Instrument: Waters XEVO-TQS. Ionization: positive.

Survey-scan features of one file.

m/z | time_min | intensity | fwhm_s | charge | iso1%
181.239 | 7.60 | 1.3e7 | 10 | - | -
180.855 | 7.62 | 1.7e7 | 10 | - | -
534.477 | 7.62 | 1.6e7 | 135 | - | -
180.983 | 7.64 | 1.8e7 | 10 | - | -
326.561 | 7.64 | 1.5e7 | 17 | - | -
162.289 | 7.64 | 1.2e7 | 12 | - | -
339.557 | 7.66 | 1.6e7 | 111 | - | -
270.290 | 7.66 | 1.3e7 | 8 | - | -
798.447 | 7.66 | 1.2e7 | 10 | - | -
798.319 | 7.66 | 1.1e7 | 4 | - | -
326.369 | 7.66 | 1.1e7 | 7 | - | -
253.197 | 7.67 | 2.2e7 | 199 | - | -
161.969 | 7.69 | 2.0e7 | 246 | - | -
178.550 | 7.69 | 1.6e7 | 10 | - | -
181.175 | 7.69 | 1.6e7 | 10 | - | -
180.727 | 7.69 | 1.4e7 | 10 | - | -
161.584 | 7.69 | 1.3e7 | 17 | - | -
161.649 | 7.71 | 1.6e7 | 96 | - | -
760.811 | 7.71 | 1.4e7 | 4 | - | -
686.243 | 7.73 | 1.5e7 | 12 | - | -
751.338 | 7.73 | 1.2e7 | 7 | - | -
761.067 | 7.73 | 1.0e7 | 4 | - | -
622.490 | 7.74 | 1.5e7 | 99 | - | -
343.846 | 7.74 | 1.3e7 | 36 | - | -
754.090 | 7.74 | 1.2e7 | 11 | - | -
666.208 | 7.76 | 1.7e7 | 140 | - | -
339.941 | 7.76 | 1.6e7 | 128 | - | -
446.269 | 7.76 | 1.3e7 | 24 | - | -
445.949 | 7.76 | 1.3e7 | 85 | - | -
150.060 | 7.78 | 2.2e7 | 86 | - | -
118.177 | 7.78 | 2.0e7 | 127 | - | -
118.241 | 7.78 | 1.9e7 | 127 | - | -
118.113 | 7.78 | 1.8e7 | 139 | - | -
150.189 | 7.78 | 1.7e7 | 85 | - | -
149.996 | 7.78 | 1.7e7 | 83 | - | -
150.253 | 7.78 | 1.7e7 | 85 | - | -
149.868 | 7.78 | 1.6e7 | 87 | - | -
341.285 | 7.78 | 1.3e7 | 43 | - | -
149.740 | 7.78 | 1.2e7 | 4 | - | -
117.857 | 7.80 | 1.9e7 | 101 | - | -
117.793 | 7.80 | 1.6e7 | 88 | - | -
710.310 | 7.80 | 1.4e7 | 109 | - | -
402.355 | 7.80 | 1.1e7 | 5 | - | -
798.383 | 7.80 | 1.1e7 | 7 | - | -
750.570 | 7.83 | 1.3e7 | 18 | - | -
325.025 | 7.83 | 1.3e7 | 15 | - | -
622.362 | 7.85 | 1.8e7 | 126 | - | -
342.117 | 7.85 | 1.6e7 | 111 | - | -
402.163 | 7.85 | 1.4e7 | 79 | - | -
326.498 | 7.85 | 1.3e7 | 10 | - | -
326.433 | 7.85 | 1.2e7 | 14 | - | -
490.053 | 7.87 | 1.7e7 | 192 | - | -
750.762 | 7.87 | 1.5e7 | 117 | - | -
578.516 | 7.87 | 1.5e7 | 75 | - | -
761.003 | 7.87 | 1.3e7 | 10 | - | -
754.218 | 7.87 | 1.3e7 | 19 | - | -
339.365 | 7.87 | 1.2e7 | 8 | - | -
235.592 | 7.88 | 1.3e7 | 14 | - | -
760.811 | 7.88 | 1.3e7 | 4 | - | -
324.641 | 7.92 | 1.4e7 | 68 | - | -
326.626 | 7.92 | 1.3e7 | 70 | - | -
534.541 | 7.92 | 1.3e7 | 70 | - | -
754.090 | 7.94 | 1.4e7 | 65 | - | -
324.577 | 7.94 | 1.3e7 | 74 | - | -
754.346 | 7.94 | 1.2e7 | 10 | - | -
402.099 | 7.97 | 1.5e7 | 69 | - | -
621.722 | 7.97 | 1.3e7 | 14 | - | -
181.239 | 7.99 | 1.2e7 | 14 | - | -
622.106 | 8.01 | 1.9e7 | 151 | - | -
665.760 | 8.01 | 1.3e7 | 29 | - | -
118.369 | 8.01 | 1.1e7 | 6 | - | -
665.888 | 8.03 | 1.4e7 | 90 | - | -
324.961 | 8.03 | 1.4e7 | 66 | - | -
324.513 | 8.03 | 1.4e7 | 47 | - | -
162.161 | 8.04 | 1.9e7 | 235 | - | -
578.580 | 8.04 | 1.2e7 | 14 | - | -
401.907 | 8.04 | 1.2e7 | 11 | - | -
445.885 | 8.04 | 1.2e7 | 19 | - | -
446.397 | 8.04 | 1.1e7 | 14 | - | -
252.429 | 8.06 | 1.8e7 | 140 | - | -
162.225 | 8.06 | 1.8e7 | 176 | - | -
754.218 | 8.06 | 1.5e7 | 66 | - | -
324.833 | 8.06 | 1.4e7 | 97 | - | -
325.025 | 8.06 | 1.2e7 | 32 | - | -
578.196 | 8.08 | 2.1e7 | 236 | - | -
577.940 | 8.08 | 2.0e7 | 213 | - | -
234.056 | 8.08 | 1.7e7 | 104 | - | -
144.939 | 8.08 | 1.6e7 | 115 | - | -
235.912 | 8.08 | 1.5e7 | 95 | - | -
751.146 | 8.08 | 1.4e7 | 55 | - | -
577.684 | 8.08 | 1.3e7 | 15 | - | -
326.690 | 8.08 | 1.3e7 | 14 | - | -
402.355 | 8.08 | 1.1e7 | 14 | - | -
578.004 | 8.10 | 1.9e7 | 207 | - | -
666.144 | 8.10 | 1.7e7 | 119 | - | -
489.925 | 8.10 | 1.6e7 | 179 | - | -
236.040 | 8.10 | 1.5e7 | 85 | - | -
709.990 | 8.10 | 1.5e7 | 94 | - | -
798.447 | 8.10 | 1.2e7 | 12 | - | -
234.184 | 8.10 | 1.1e7 | 5 | - | -
324.513 | 8.13 | 1.4e7 | 47 | - | -
446.333 | 8.13 | 1.3e7 | 58 | - | -
402.035 | 8.13 | 1.3e7 | 25 | - | -
683.426 | 8.13 | 1.2e7 | 8 | - | -
621.978 | 8.15 | 1.8e7 | 164 | - | -
751.210 | 8.15 | 1.4e7 | 17 | - | -
235.528 | 8.15 | 1.3e7 | 72 | - | -
144.683 | 8.15 | 1.3e7 | 68 | - | -
753.834 | 8.15 | 1.2e7 | 33 | - | -
401.971 | 8.17 | 1.2e7 | 20 | - | -
490.245 | 8.18 | 1.8e7 | 155 | - | -
324.897 | 8.18 | 1.5e7 | 76 | - | -
144.811 | 8.18 | 1.4e7 | 81 | - | -
710.502 | 8.18 | 1.3e7 | 5 | - | -
798.319 | 8.18 | 1.1e7 | 63 | - | -
343.974 | 8.18 | 1.1e7 | 11 | - | -
235.784 | 8.20 | 1.7e7 | 89 | - | -
180.855 | 8.20 | 1.6e7 | 80 | - | -
685.795 | 8.20 | 1.1e7 | 7 | - | -
490.181 | 8.22 | 2.1e7 | 158 | - | -
534.029 | 8.22 | 2.0e7 | 241 | - | -
233.864 | 8.22 | 1.9e7 | 105 | - | -
233.672 | 8.22 | 1.7e7 | 103 | - | -
533.709 | 8.22 | 1.5e7 | 94 | - | -
710.246 | 8.22 | 1.4e7 | 95 | - | -
490.501 | 8.22 | 1.2e7 | 25 | - | -
339.429 | 8.22 | 1.0e7 | 4 | - | -
578.324 | 8.24 | 2.0e7 | 166 | - | -
236.104 | 8.24 | 1.5e7 | 78 | - | -
753.962 | 8.25 | 1.2e7 | 58 | - | -
622.042 | 8.27 | 1.8e7 | 195 | - | -
161.777 | 8.27 | 1.8e7 | 161 | - | -
233.544 | 8.27 | 1.4e7 | 91 | - | -
685.923 | 8.27 | 1.1e7 | 10 | - | -
145.003 | 8.29 | 1.5e7 | 119 | - | -
489.733 | 8.29 | 1.3e7 | 94 | - | -
666.080 | 8.31 | 1.6e7 | 144 | - | -
233.608 | 8.31 | 1.6e7 | 88 | - | -
235.848 | 8.31 | 1.6e7 | 93 | - | -
235.656 | 8.31 | 1.5e7 | 91 | - | -
665.952 | 8.31 | 1.5e7 | 121 | - | -
144.875 | 8.31 | 1.4e7 | 111 | - | -
445.885 | 8.31 | 1.4e7 | 56 | - | -
144.747 | 8.31 | 1.4e7 | 94 | - | -
445.821 | 8.31 | 1.3e7 | 69 | - | -
326.498 | 8.31 | 1.1e7 | 31 | - | -
534.093 | 8.33 | 2.0e7 | 243 | - | -
118.049 | 8.33 | 1.9e7 | 123 | - | -
666.400 | 8.33 | 1.6e7 | 103 | - | -
685.859 | 8.33 | 1.1e7 | 7 | - | -
577.812 | 8.34 | 1.9e7 | 134 | - | -
534.413 | 8.34 | 1.8e7 | 185 | - | -
326.561 | 8.34 | 1.1e7 | 12 | - | -
343.846 | 8.34 | 1.1e7 | 12 | - | -
622.618 | 8.34 | 1.1e7 | 47 | - | -
534.285 | 8.36 | 2.1e7 | 229 | - | -
710.118 | 8.36 | 1.6e7 | 119 | - | -
446.141 | 8.36 | 1.5e7 | 76 | - | -
446.397 | 8.36 | 1.3e7 | 41 | - | -
798.191 | 8.36 | 1.1e7 | 12 | - | -
622.298 | 8.38 | 1.9e7 | 180 | - | -
233.928 | 8.38 | 1.7e7 | 102 | - | -
666.016 | 8.38 | 1.5e7 | 124 | - | -
235.592 | 8.38 | 1.5e7 | 70 | - | -
233.480 | 8.38 | 1.2e7 | 51 | - | -
144.619 | 8.38 | 1.1e7 | 54 | - | -
326.818 | 8.38 | 9.5e6 | 5 | - | -
578.452 | 8.40 | 1.7e7 | 152 | - | -
666.272 | 8.40 | 1.6e7 | 121 | - | -
234.120 | 8.40 | 1.5e7 | 88 | - | -
388.400 | 8.40 | 1.3e7 | 32 | - | -
236.168 | 8.40 | 1.3e7 | 29 | - | -
665.760 | 8.40 | 1.2e7 | 53 | - | -
388.464 | 8.40 | 1.1e7 | 30 | - | -
326.433 | 8.40 | 1.1e7 | 7 | - | -
387.888 | 8.40 | 1.0e7 | 18 | - | -
578.260 | 8.41 | 2.1e7 | 239 | - | -
233.800 | 8.41 | 1.8e7 | 110 | - | -
709.925 | 8.41 | 1.7e7 | 95 | - | -
666.336 | 8.41 | 1.6e7 | 122 | - | -
710.054 | 8.45 | 1.5e7 | 85 | - | -
117.729 | 8.45 | 1.3e7 | 51 | - | -
754.282 | 8.45 | 1.3e7 | 57 | - | -
240.458 | 8.45 | 1.2e7 | 10 | - | -
240.394 | 8.45 | 1.2e7 | 18 | - | -
754.154 | 8.47 | 1.3e7 | 70 | - | -
577.684 | 8.47 | 1.2e7 | 47 | - | -
622.426 | 8.48 | 1.5e7 | 124 | - | -
322.656 | 8.48 | 1.1e7 | 7 | - | -
162.097 | 8.50 | 2.0e7 | 266 | - | -
145.195 | 8.50 | 1.4e7 | 46 | - | -
578.644 | 8.50 | 1.2e7 | 11 | - | -
324.449 | 8.50 | 1.0e7 | 11 | - | -
180.599 | 8.50 | 9.2e6 | 8 | - | -
709.862 | 8.52 | 1.3e7 | 66 | - | -
798.255 | 8.52 | 1.3e7 | 41 | - | -
754.474 | 8.52 | 1.1e7 | 38 | - | -
666.592 | 8.54 | 1.1e7 | 7 | - | -
533.965 | 8.55 | 1.9e7 | 206 | - | -
754.026 | 8.55 | 1.3e7 | 57 | - | -
326.561 | 8.55 | 1.2e7 | 8 | - | -
489.669 | 8.55 | 1.2e7 | 26 | - | -
760.299 | 8.55 | 1.1e7 | 11 | - | -
487.493 | 8.57 | 9.9e6 | 5 | - | -
533.837 | 8.59 | 1.9e7 | 144 | - | -
534.349 | 8.59 | 1.8e7 | 229 | - | -
446.013 | 8.59 | 1.4e7 | 114 | - | -
666.464 | 8.59 | 1.4e7 | 80 | - | -
149.740 | 8.59 | 1.3e7 | 62 | - | -
797.871 | 8.59 | 1.1e7 | 12 | - | -
515.530 | 8.59 | 1.1e7 | 11 | - | -
181.175 | 8.61 | 1.7e7 | 75 | - | -
684.643 | 8.61 | 1.1e7 | 7 | - | -
235.464 | 8.61 | 1.0e7 | 10 | - | -
534.157 | 8.63 | 2.0e7 | 244 | - | -
235.976 | 8.63 | 1.7e7 | 93 | - | -
180.727 | 8.63 | 1.4e7 | 64 | - | -
754.410 | 8.63 | 1.2e7 | 39 | - | -
534.221 | 8.64 | 2.1e7 | 232 | - | -
145.131 | 8.64 | 1.4e7 | 121 | - | -
164.017 | 8.64 | 1.0e7 | 6 | - | -
490.309 | 8.66 | 1.7e7 | 113 | - | -
533.773 | 8.66 | 1.6e7 | 131 | - | -
149.676 | 8.66 | 1.2e7 | 33 | - | -
533.645 | 8.66 | 1.0e7 | 30 | - | -
149.932 | 8.68 | 1.7e7 | 87 | - | -
621.914 | 8.68 | 1.7e7 | 159 | - | -
622.554 | 8.68 | 1.4e7 | 57 | - | -
181.303 | 8.68 | 1.2e7 | 34 | - | -
163.889 | 8.68 | 1.1e7 | 18 | - | -
685.219 | 8.68 | 1.1e7 | 13 | - | -
578.132 | 8.70 | 2.1e7 | 215 | - | -
577.876 | 8.70 | 2.0e7 | 152 | - | -
533.901 | 8.70 | 1.9e7 | 197 | - | -
622.234 | 8.70 | 1.8e7 | 200 | - | -
489.989 | 8.70 | 1.7e7 | 144 | - | -
490.437 | 8.70 | 1.5e7 | 103 | - | -
402.291 | 8.70 | 1.3e7 | 62 | - | -
401.971 | 8.70 | 1.1e7 | 43 | - | -
578.068 | 8.71 | 2.0e7 | 222 | - | -
621.786 | 8.71 | 1.6e7 | 129 | - | -
798.575 | 8.71 | 1.1e7 | 20 | - | -
446.461 | 8.71 | 1.0e7 | 15 | - | -
326.818 | 8.71 | 8.8e6 | 13 | - | -
578.388 | 8.73 | 2.0e7 | 216 | - | -
490.117 | 8.73 | 1.8e7 | 185 | - | -
490.373 | 8.73 | 1.5e7 | 139 | - | -
798.383 | 8.73 | 1.2e7 | 41 | - | -
445.757 | 8.73 | 1.1e7 | 14 | - | -
798.127 | 8.73 | 1.1e7 | 19 | - | -
759.403 | 8.73 | 1.1e7 | 12 | - | -
487.045 | 8.73 | 9.8e6 | 7 | - | -
150.125 | 8.75 | 1.7e7 | 90 | - | -
489.861 | 8.75 | 1.6e7 | 124 | - | -
754.346 | 8.75 | 1.4e7 | 57 | - | -
161.584 | 8.75 | 1.4e7 | 73 | - | -
798.191 | 8.75 | 1.3e7 | 29 | - | -
387.888 | 8.75 | 1.0e7 | 8 | - | -
240.458 | 8.75 | 9.6e6 | 12 | - | -
666.528 | 8.77 | 1.4e7 | 36 | - | -
751.210 | 8.77 | 1.1e7 | 10 | - | -
180.599 | 8.77 | 1.0e7 | 23 | - | -
797.935 | 8.78 | 1.1e7 | 16 | - | -
622.170 | 8.80 | 1.9e7 | 170 | - | -
665.824 | 8.80 | 1.4e7 | 93 | - | -
665.696 | 8.80 | 1.1e7 | 22 | - | -
118.369 | 8.80 | 1.0e7 | 21 | - | -
388.528 | 8.80 | 9.9e6 | 10 | - | -
445.693 | 8.80 | 9.0e6 | 7 | - | -
710.182 | 8.82 | 1.5e7 | 117 | - | -
753.834 | 8.82 | 1.2e7 | 15 | - | -
163.889 | 8.82 | 1.1e7 | 7 | - | -
326.561 | 8.82 | 9.0e6 | 8 | - | -
577.748 | 8.84 | 1.5e7 | 107 | - | -
710.374 | 8.84 | 1.5e7 | 102 | - | -
578.644 | 8.84 | 1.0e7 | 5 | - | -
490.565 | 8.85 | 1.1e7 | 12 | - | -
446.077 | 8.87 | 1.5e7 | 83 | - | -
710.502 | 8.87 | 1.1e7 | 20 | - | -
710.566 | 8.87 | 1.0e7 | 8 | - | -
180.663 | 8.89 | 1.4e7 | 41 | - | -
489.797 | 8.91 | 1.5e7 | 120 | - | -
162.289 | 8.91 | 1.4e7 | 43 | - | -
798.063 | 8.91 | 1.3e7 | 44 | - | -
534.605 | 8.91 | 1.1e7 | 30 | - | -
164.209 | 8.91 | 9.1e6 | 10 | - | -
268.370 | 8.91 | 8.8e6 | 10 | - | -
178.614 | 8.93 | 2.4e7 | 91 | - | -
150.317 | 8.94 | 1.5e7 | 62 | - | -
149.804 | 8.94 | 1.5e7 | 83 | - | -
797.999 | 8.94 | 1.2e7 | 36 | - | -
621.850 | 8.96 | 1.7e7 | 113 | - | -
180.983 | 8.96 | 1.6e7 | 80 | - | -
446.205 | 8.96 | 1.4e7 | 125 | - | -
621.722 | 8.96 | 1.3e7 | 50 | - | -
164.081 | 8.96 | 1.0e7 | 14 | - | -
445.757 | 8.96 | 9.8e6 | 5 | - | -
180.791 | 8.98 | 1.6e7 | 80 | - | -
180.919 | 8.98 | 1.6e7 | 81 | - | -
181.239 | 8.98 | 1.5e7 | 52 | - | -
179.318 | 9.00 | 2.4e7 | 89 | - | -
178.550 | 9.00 | 1.8e7 | 78 | - | -
179.382 | 9.00 | 1.2e7 | 26 | - | -
162.033 | 9.01 | 2.1e7 | 278 | - | -
181.047 | 9.01 | 1.8e7 | 77 | - | -
181.111 | 9.01 | 1.6e7 | 80 | - | -
161.713 | 9.05 | 1.7e7 | 171 | - | -
233.992 | 9.07 | 1.9e7 | 103 | - | -
250.445 | 9.08 | 2.3e7 | 176 | - | -
387.888 | 9.10 | 1.3e7 | 8 | - | -
235.720 | 9.12 | 1.6e7 | 94 | - | -
402.227 | 9.12 | 1.3e7 | 81 | - | -
751.210 | 9.12 | 1.2e7 | 12 | - | -
233.736 | 9.14 | 2.0e7 | 106 | - | -
334.692 | 9.14 | 1.5e7 | 22 | - | -
324.513 | 9.14 | 1.3e7 | 10 | - | -
250.381 | 9.14 | 1.2e7 | 48 | - | -
324.641 | 9.15 | 1.6e7 | 20 | - | -
751.146 | 9.15 | 1.4e7 | 16 | - | -
252.557 | 9.17 | 2.6e7 | 177 | - | -
341.989 | 9.19 | 2.2e7 | 51 | - | -
611.737 | 9.19 | 1.6e7 | 8 | - | -
324.705 | 9.19 | 1.5e7 | 103 | - | -
324.961 | 9.19 | 1.4e7 | 12 | - | -
609.433 | 9.21 | 1.9e7 | 8 | - | -
611.161 | 9.21 | 1.8e7 | 15 | - | -
611.609 | 9.21 | 1.6e7 | 6 | - | -
324.897 | 9.21 | 1.6e7 | 17 | - | -
750.762 | 9.21 | 1.5e7 | 10 | - | -
341.477 | 9.22 | 2.3e7 | 30 | - | -
339.749 | 9.22 | 2.0e7 | 26 | - | -
612.121 | 9.22 | 1.6e7 | 8 | - | -
611.673 | 9.22 | 1.6e7 | 6 | - | -
324.769 | 9.22 | 1.6e7 | 102 | - | -
683.298 | 9.24 | 2.5e7 | 12 | - | -
339.813 | 9.24 | 2.3e7 | 36 | - | -
687.843 | 9.24 | 2.1e7 | 8 | - | -
687.971 | 9.24 | 2.0e7 | 8 | - | -
687.651 | 9.24 | 2.0e7 | 11 | - | -
610.713 | 9.24 | 2.0e7 | 17 | - | -
611.993 | 9.24 | 1.9e7 | 7 | - | -
611.801 | 9.24 | 1.9e7 | 7 | - | -
688.035 | 9.24 | 1.9e7 | 10 | - | -
341.349 | 9.24 | 1.9e7 | 28 | - | -
611.289 | 9.24 | 1.7e7 | 10 | - | -
388.400 | 9.24 | 1.7e7 | 26 | - | -
611.353 | 9.24 | 1.6e7 | 7 | - | -
687.395 | 9.26 | 2.4e7 | 17 | - | -
341.541 | 9.26 | 2.4e7 | 36 | - | -
687.523 | 9.26 | 2.2e7 | 11 | - | -
339.621 | 9.26 | 2.1e7 | 28 | - | -
687.715 | 9.26 | 2.1e7 | 10 | - | -
687.779 | 9.26 | 2.0e7 | 10 | - | -
339.685 | 9.26 | 2.0e7 | 26 | - | -
687.907 | 9.26 | 1.9e7 | 10 | - | -
612.057 | 9.26 | 1.8e7 | 11 | - | -
388.464 | 9.26 | 1.6e7 | 24 | - | -
687.459 | 9.28 | 2.5e7 | 12 | - | -
341.669 | 9.28 | 2.5e7 | 37 | - | -
341.925 | 9.28 | 2.3e7 | 35 | - | -
688.099 | 9.28 | 1.9e7 | 8 | - | -
687.587 | 9.28 | 1.9e7 | 8 | - | -
611.929 | 9.28 | 1.6e7 | 11 | - | -
341.605 | 9.30 | 2.5e7 | 38 | - | -
342.053 | 9.30 | 2.2e7 | 26 | - | -
339.877 | 9.30 | 2.1e7 | 21 | - | -
339.941 | 9.30 | 1.9e7 | 23 | - | -
342.117 | 9.30 | 1.9e7 | 22 | - | -
267.474 | 9.30 | 1.8e7 | 91 | - | -
339.557 | 9.30 | 1.7e7 | 39 | - | -
340.005 | 9.30 | 1.6e7 | 26 | - | -
341.413 | 9.31 | 2.2e7 | 29 | - | -
516.618 | 9.31 | 2.2e7 | 22 | - | -
487.813 | 9.31 | 1.8e7 | 11 | - | -
800.303 | 9.35 | 2.5e7 | 11 | - | -
800.559 | 9.35 | 2.4e7 | 11 | - | -
800.943 | 9.35 | 2.4e7 | 11 | - | -
800.751 | 9.35 | 2.3e7 | 11 | - | -
757.227 | 9.35 | 2.2e7 | 7 | - | -
798.383 | 9.35 | 2.1e7 | 14 | - | -
762.987 | 9.35 | 2.0e7 | 4 | - | -
801.071 | 9.37 | 2.2e7 | 7 | - | -
800.367 | 9.38 | 2.6e7 | 11 | - | -
762.475 | 9.38 | 2.5e7 | 10 | - | -
800.175 | 9.38 | 2.5e7 | 11 | - | -
800.495 | 9.38 | 2.4e7 | 11 | - | -
800.815 | 9.38 | 2.4e7 | 12 | - | -
800.687 | 9.38 | 2.3e7 | 10 | - | -
800.623 | 9.38 | 2.3e7 | 11 | - | -
762.539 | 9.38 | 2.1e7 | 10 | - | -
762.603 | 9.38 | 2.1e7 | 5 | - | -
801.199 | 9.38 | 1.9e7 | 5 | - | -
762.923 | 9.38 | 1.7e7 | 5 | - | -
800.239 | 9.40 | 2.5e7 | 13 | - | -
800.879 | 9.40 | 2.4e7 | 11 | - | -
800.431 | 9.40 | 2.4e7 | 11 | - | -
516.426 | 9.40 | 2.4e7 | 34 | - | -
801.007 | 9.40 | 2.3e7 | 7 | - | -
801.135 | 9.40 | 2.3e7 | 7 | - | -
762.859 | 9.40 | 2.0e7 | 5 | - | -
